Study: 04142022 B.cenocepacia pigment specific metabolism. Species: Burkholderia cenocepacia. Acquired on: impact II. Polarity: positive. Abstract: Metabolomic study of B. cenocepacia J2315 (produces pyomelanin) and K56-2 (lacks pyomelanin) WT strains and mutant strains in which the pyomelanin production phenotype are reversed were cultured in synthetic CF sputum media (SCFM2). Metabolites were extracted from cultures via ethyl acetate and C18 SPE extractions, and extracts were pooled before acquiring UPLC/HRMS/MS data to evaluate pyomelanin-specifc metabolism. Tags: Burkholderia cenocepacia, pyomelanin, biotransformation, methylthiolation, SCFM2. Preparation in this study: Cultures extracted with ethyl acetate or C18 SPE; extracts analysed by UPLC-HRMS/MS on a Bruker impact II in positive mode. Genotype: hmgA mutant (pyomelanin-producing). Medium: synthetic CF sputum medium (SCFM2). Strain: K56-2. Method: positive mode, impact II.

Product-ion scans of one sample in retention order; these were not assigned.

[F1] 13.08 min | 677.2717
m/z,intensity
195.0637,50
281.0992,144
299.1089,47
367.1365,117
453.1711,74
674.7593,59
677.2687,999

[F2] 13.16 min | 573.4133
m/z,intensity
123.0670,55
291.1446,999
292.1476,177
513.3792,467
514.3824,145
573.4121,65

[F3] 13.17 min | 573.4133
m/z,intensity
123.0668,42
291.1450,999
292.1486,132
513.3795,464
514.3831,120
573.4095,62

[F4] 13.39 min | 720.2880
m/z,intensity
195.0623,44
281.0997,159
299.1121,49
367.1371,134
385.1456,48
401.2188,35
453.1718,61
539.2112,56
717.7836,47
718.2881,47
720.2887,999

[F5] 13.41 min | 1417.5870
m/z,intensity
1417.5879,999

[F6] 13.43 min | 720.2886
m/z,intensity
87.0443,19
195.0639,31
213.0732,24
281.1003,120
299.1101,58
367.1367,141
385.1501,39
453.1755,77
539.2081,51
625.2459,44
717.7798,36
718.2816,30
720.2875,999

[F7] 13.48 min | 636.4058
m/z,intensity
133.0853,52
321.2402,915
322.2438,138
636.4056,999

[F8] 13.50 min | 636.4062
m/z,intensity
89.0593,35
133.0858,43
321.2398,597
322.2447,77
636.4057,999

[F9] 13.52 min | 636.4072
m/z,intensity
89.0594,27
133.0858,30
321.2400,294
322.2435,41
636.4052,999

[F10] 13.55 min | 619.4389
m/z,intensity
301.1413,156
321.2383,41
339.2510,45
393.9726,77
413.9737,38
455.9887,47
475.9951,50
477.9910,64
540.0071,96
558.0173,48
619.4387,999

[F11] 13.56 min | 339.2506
m/z,intensity
84.0809,35
281.2530,101
337.3151,205
339.2506,999

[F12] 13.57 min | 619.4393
m/z,intensity
301.1414,146
302.1443,34
331.9544,26
339.2483,38
351.9616,26
393.9726,40
455.9851,34
475.9958,40
477.9887,42
540.0056,81
619.4378,999

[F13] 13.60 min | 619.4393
m/z,intensity
301.1410,160
302.1450,43
331.9531,25
393.9724,24
455.9879,26
475.9985,36
477.9892,41
540.0045,76
619.4396,999

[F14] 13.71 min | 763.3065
m/z,intensity
281.0993,65
299.1104,36
367.1362,68
453.1720,52
760.7975,80
761.3018,47
763.3065,999

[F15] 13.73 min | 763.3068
m/z,intensity
155.0712,29
281.1000,123
299.1117,53
367.1371,86
385.1474,54
453.1756,61
539.2095,47
760.3002,39
760.7961,73
761.2986,49
763.3047,999

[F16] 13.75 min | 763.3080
m/z,intensity
281.1000,67
367.1367,67
385.1489,47
539.2119,53
711.2832,43
760.2981,36
760.7974,84
763.3062,999

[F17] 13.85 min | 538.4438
m/z,intensity
83.0857,43
351.3239,337
352.3258,71
377.3388,570
378.3420,130
417.3706,375
418.3740,103
473.4318,49
491.4428,149
538.4435,999

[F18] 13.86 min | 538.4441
m/z,intensity
83.0858,36
351.3230,374
352.3272,104
377.3392,494
378.3442,83
417.3701,375
418.3729,99
473.4289,53
491.4441,160
492.4464,43
538.4434,999

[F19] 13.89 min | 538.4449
m/z,intensity
83.0857,32
351.3233,318
352.3264,74
377.3386,530
378.3401,123
417.3705,353
418.3740,91
473.4342,47
491.4417,149
492.4455,32
538.4429,999

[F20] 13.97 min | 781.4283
m/z,intensity
155.0694,83
217.0433,34
781.4273,999

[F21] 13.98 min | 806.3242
m/z,intensity
155.0707,31
195.0626,14
281.0997,48
299.1103,30
367.1362,65
385.1484,34
453.1726,48
539.2122,37
711.2814,24
754.2985,18
803.3129,34
803.8225,39
806.3243,999

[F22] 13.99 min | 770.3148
m/z,intensity
281.0987,46
367.1358,56
767.8116,49
770.3141,999

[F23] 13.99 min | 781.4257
m/z,intensity
69.0331,64
155.0706,132
199.0928,39
217.0448,44
303.0822,50
781.4280,999

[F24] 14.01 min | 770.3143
m/z,intensity
281.0999,55
299.1074,41
367.1385,54
767.8053,53
770.3121,999

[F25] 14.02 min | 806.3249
m/z,intensity
155.0711,20
281.0986,49
299.1105,28
367.1361,69
385.1476,27
453.1732,51
471.1853,29
539.2106,32
625.2432,21
711.2811,31
803.3149,31
803.8151,46
804.3204,23
806.3229,999

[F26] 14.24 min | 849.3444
m/z,intensity
155.0708,24
281.0987,19
299.1092,15
367.1387,41
385.1484,23
453.1747,35
471.1838,18
539.2102,26
711.2810,22
797.3198,20
846.8391,25
847.3397,25
849.3430,999

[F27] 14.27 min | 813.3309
m/z,intensity
155.0708,32
281.0991,40
810.8251,53
813.3309,999

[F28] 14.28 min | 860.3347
m/z,intensity
281.0991,52
303.0823,59
389.1189,141
731.2791,61
817.3129,81
817.8151,65
857.8291,92
860.3336,999

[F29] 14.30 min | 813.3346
m/z,intensity
281.1013,42
810.8213,43
811.3265,51
813.3315,999

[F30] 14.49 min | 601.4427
m/z,intensity
123.0669,42
291.1452,999
292.1467,159
541.4106,469
542.4140,155
599.3843,80
599.8857,48
601.4410,65
